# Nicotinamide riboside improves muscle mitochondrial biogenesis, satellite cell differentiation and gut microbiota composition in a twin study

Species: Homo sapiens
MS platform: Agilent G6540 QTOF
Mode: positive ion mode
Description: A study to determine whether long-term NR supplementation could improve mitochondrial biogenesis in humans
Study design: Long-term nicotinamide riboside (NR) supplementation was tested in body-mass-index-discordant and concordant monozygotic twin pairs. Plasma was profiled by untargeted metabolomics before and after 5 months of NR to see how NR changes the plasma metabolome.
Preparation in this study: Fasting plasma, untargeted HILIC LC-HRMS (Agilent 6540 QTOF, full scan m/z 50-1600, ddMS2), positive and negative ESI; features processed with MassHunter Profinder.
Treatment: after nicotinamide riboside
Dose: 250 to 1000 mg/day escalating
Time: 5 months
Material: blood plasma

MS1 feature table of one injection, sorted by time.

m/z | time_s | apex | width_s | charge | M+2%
601.472 | 34 | 1.3e3 | 2 | - | -
162.128 | 34 | 1.2e3 | 11 | - | -
642.332 | 34 | 1.1e3 | 3 | - | -
216.160 | 34 | 8.6e2 | 4 | - | -
262.252 | 34 | 6.7e2 | 6 | - | -
869.436 | 34 | 6.6e2 | 4 | - | -
1086.535 | 34 | 6.0e2 | 3 | - | -
388.342 | 35 | 1.2e3 | 4 | - | -
1116.577 | 35 | 1.1e3 | 2 | - | -
356.191 | 35 | 1.0e3 | 3 | - | -
1288.650 | 35 | 8.9e2 | 4 | - | -
59.060 | 35 | 7.9e2 | 3 | - | -
1274.637 | 35 | 7.9e2 | 4 | - | -
316.321 | 35 | 7.1e2 | 8 | - | -
97.064 | 35 | 2.2e3 | 2 | - | -
255.210 | 35 | 1.4e3 | 4 | - | -
208.134 | 35 | 8.8e2 | 5 | - | -
972.491 | 35 | 6.3e2 | 4 | - | -
862.434 | 35 | 6.2e2 | 6 | - | -
1404.703 | 35 | 4.3e2 | 3 | - | -
615.246 | 36 | 2.2e3 | 4 | - | -
581.241 | 36 | 1.9e3 | 4 | - | -
451.426 | 36 | 1.2e3 | 5 | - | -
158.118 | 36 | 1.1e3 | 5 | - | -
157.133 | 36 | 7.9e2 | 6 | - | -
458.260 | 36 | 5.7e2 | 4 | - | -
422.347 | 36 | 5.0e2 | 2 | - | -
182.192 | 37 | 1.6e3 | 2 | - | -
193.098 | 37 | 1.1e3 | 2 | - | -
285.298 | 37 | 8.1e2 | 8 | - | -
417.376 | 37 | 7.2e2 | 4 | - | -
122.056 | 37 | 6.5e2 | 4 | - | -
998.491 | 37 | 6.5e2 | 5 | - | -
182.119 | 37 | 6.3e2 | 5 | - | -
1085.543 | 37 | 5.4e2 | 7 | - | -
280.239 | 37 | 3.8e2 | 2 | - | -
140.107 | 37 | 1.8e3 | 2 | - | -
146.118 | 37 | 1.3e3 | 3 | - | -
137.071 | 37 | 1.0e3 | 6 | - | -
282.280 | 37 | 9.8e2 | 10 | - | -
